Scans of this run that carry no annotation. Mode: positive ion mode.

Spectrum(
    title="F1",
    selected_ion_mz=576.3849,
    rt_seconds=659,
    msms={
    166.093: 5,
    177.111: 7,
    188.102: 4,
    333.191: 6,
    569.320: 5,
    576.383: 100
}
)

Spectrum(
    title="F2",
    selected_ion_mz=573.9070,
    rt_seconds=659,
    msms={
    133.088: 100,
    144.076: 80,
    166.091: 31,
    177.111: 79,
    333.194: 38,
    377.209: 39,
    419.229: 52,
    525.280: 35,
    569.313: 35,
    571.416: 87
}
)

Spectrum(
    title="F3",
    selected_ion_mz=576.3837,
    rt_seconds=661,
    msms={
    133.088: 10,
    144.077: 6,
    188.109: 8,
    576.385: 100
}
)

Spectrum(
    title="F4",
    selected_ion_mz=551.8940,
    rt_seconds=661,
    msms={
    133.087: 100,
    144.078: 97,
    166.090: 52,
    177.112: 99,
    188.107: 46,
    221.139: 39,
    333.184: 48,
    375.207: 36,
    421.241: 50
}
)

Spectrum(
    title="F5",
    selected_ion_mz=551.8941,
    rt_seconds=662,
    msms={
    133.086: 50,
    144.079: 100,
    177.112: 99,
    188.103: 66,
    232.131: 52,
    333.195: 46,
    375.204: 43,
    377.208: 62,
    421.236: 43,
    481.263: 43
}
)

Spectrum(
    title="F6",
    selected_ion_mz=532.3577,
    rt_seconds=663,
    msms={
    133.085: 7,
    134.089: 7,
    144.078: 9,
    166.087: 7,
    177.113: 11,
    181.082: 7,
    463.243: 7,
    532.357: 100
}
)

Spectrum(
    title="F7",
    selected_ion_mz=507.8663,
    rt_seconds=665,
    msms={
    133.089: 78,
    144.078: 100,
    177.111: 85
}
)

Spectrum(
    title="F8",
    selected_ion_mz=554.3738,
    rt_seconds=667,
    msms={
    551.622: 100,
    554.377: 69
}
)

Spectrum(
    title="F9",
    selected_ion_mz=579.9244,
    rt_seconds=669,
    msms={
    173.153: 100,
    231.195: 70
}
)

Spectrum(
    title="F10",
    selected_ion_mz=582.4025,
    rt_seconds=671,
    msms={
    115.112: 2,
    173.155: 4,
    582.403: 100
}
)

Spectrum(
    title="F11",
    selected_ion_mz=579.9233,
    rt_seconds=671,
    msms={
    173.154: 100
}
)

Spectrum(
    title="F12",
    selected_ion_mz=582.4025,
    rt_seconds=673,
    msms={
    115.113: 4,
    173.152: 3,
    564.387: 1,
    582.401: 100
}
)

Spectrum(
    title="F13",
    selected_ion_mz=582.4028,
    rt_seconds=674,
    msms={
    115.114: 2,
    173.155: 3,
    174.159: 1,
    429.281: 1,
    447.294: 2,
    582.402: 100
}
)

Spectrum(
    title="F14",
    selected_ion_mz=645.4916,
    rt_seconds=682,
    msms={
    643.462: 2,
    645.493: 100
}
)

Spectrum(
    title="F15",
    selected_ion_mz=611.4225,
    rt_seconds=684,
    msms={
    173.157: 5,
    611.421: 100
}
)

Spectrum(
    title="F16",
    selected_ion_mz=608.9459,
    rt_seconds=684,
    msms={
    173.156: 100
}
)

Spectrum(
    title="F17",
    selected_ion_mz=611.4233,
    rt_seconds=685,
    msms={
    117.092: 2,
    173.155: 3,
    429.284: 2,
    611.422: 100
}
)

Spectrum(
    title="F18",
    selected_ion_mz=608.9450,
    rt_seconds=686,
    msms={
    115.113: 49,
    173.155: 100,
    174.157: 27,
    231.193: 35,
    311.220: 59,
    371.240: 51,
    445.312: 27
}
)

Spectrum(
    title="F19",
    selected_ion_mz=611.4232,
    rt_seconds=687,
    msms={
    115.112: 1,
    173.154: 3,
    231.195: 1,
    311.212: 1,
    429.284: 1,
    563.378: 1,
    611.423: 100
}
)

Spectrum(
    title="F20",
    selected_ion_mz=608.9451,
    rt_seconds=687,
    msms={
    115.115: 19,
    117.092: 28,
    173.153: 100,
    175.134: 21,
    231.193: 28,
    255.159: 11,
    369.259: 13,
    445.308: 14,
    503.348: 14
}
)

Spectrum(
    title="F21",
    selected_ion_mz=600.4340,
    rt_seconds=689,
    msms={
    115.114: 33,
    117.092: 44,
    173.153: 100,
    487.332: 54
}
)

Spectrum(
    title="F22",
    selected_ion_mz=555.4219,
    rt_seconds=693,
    msms={
    553.408: 5,
    555.423: 100
}
)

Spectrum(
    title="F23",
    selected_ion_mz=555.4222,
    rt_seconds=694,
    msms={
    555.422: 100
}
)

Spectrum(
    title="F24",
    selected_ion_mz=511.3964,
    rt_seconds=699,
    msms={
    511.396: 100
}
)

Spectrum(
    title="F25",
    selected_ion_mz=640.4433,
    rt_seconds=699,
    msms={
    115.111: 2,
    173.156: 3,
    640.444: 100
}
)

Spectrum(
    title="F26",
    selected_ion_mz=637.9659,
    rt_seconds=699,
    msms={
    117.090: 30,
    173.152: 100,
    231.191: 52,
    563.367: 38
}
)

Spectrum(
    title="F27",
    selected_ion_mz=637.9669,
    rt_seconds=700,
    msms={
    115.112: 26,
    117.093: 13,
    173.155: 100,
    175.130: 18,
    214.153: 17,
    255.157: 20,
    289.238: 13,
    311.219: 14,
    369.256: 16,
    371.239: 22,
    448.298: 16
}
)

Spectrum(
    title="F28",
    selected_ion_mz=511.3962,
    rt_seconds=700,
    msms={
    511.395: 100
}
)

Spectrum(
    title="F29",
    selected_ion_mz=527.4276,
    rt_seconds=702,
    msms={
    525.413: 7,
    527.428: 100
}
)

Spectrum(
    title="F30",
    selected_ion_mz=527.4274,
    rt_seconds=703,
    msms={
    525.408: 8,
    527.427: 100
}
)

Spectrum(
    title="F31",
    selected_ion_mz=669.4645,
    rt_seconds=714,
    msms={
    173.155: 4,
    231.192: 4,
    371.244: 4,
    669.466: 100
}
)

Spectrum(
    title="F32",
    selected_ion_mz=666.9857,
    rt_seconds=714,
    msms={
    115.114: 37,
    173.154: 100,
    185.132: 68,
    231.197: 69,
    429.287: 39
}
)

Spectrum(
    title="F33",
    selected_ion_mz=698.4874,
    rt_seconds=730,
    msms={
    115.111: 4,
    173.152: 4,
    231.196: 5,
    698.486: 100
}
)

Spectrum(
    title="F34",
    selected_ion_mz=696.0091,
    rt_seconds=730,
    msms={
    117.093: 53,
    173.155: 100,
    231.191: 31,
    429.277: 23
}
)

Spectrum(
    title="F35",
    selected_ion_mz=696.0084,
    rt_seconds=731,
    msms={
    115.113: 60,
    117.093: 36,
    173.153: 100,
    174.157: 32,
    185.139: 38,
    214.150: 30,
    231.201: 39,
    289.237: 27,
    371.243: 39,
    429.274: 32
}
)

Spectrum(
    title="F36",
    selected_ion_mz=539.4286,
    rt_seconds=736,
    msms={
    539.430: 100
}
)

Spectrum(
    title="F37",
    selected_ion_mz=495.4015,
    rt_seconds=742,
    msms={
    270.312: 10,
    495.401: 100
}
)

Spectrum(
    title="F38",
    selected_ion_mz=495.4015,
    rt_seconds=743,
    msms={
    494.566: 36,
    495.403: 100,
    495.571: 13
}
)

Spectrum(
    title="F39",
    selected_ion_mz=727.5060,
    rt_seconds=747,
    msms={
    243.673: 6,
    727.505: 100
}
)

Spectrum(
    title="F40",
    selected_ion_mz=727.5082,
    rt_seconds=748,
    msms={
    117.093: 5,
    173.155: 5,
    185.132: 4,
    232.199: 4,
    371.244: 4,
    727.508: 100
}
)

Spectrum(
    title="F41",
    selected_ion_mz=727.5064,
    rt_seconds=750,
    msms={
    173.153: 7,
    185.139: 4,
    231.191: 3,
    727.506: 100
}
)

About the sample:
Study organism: Homo sapiens
Instrument: maXis
Material: child mattress dust
Health: no asthma
Data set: Mattress Dust
MassIVE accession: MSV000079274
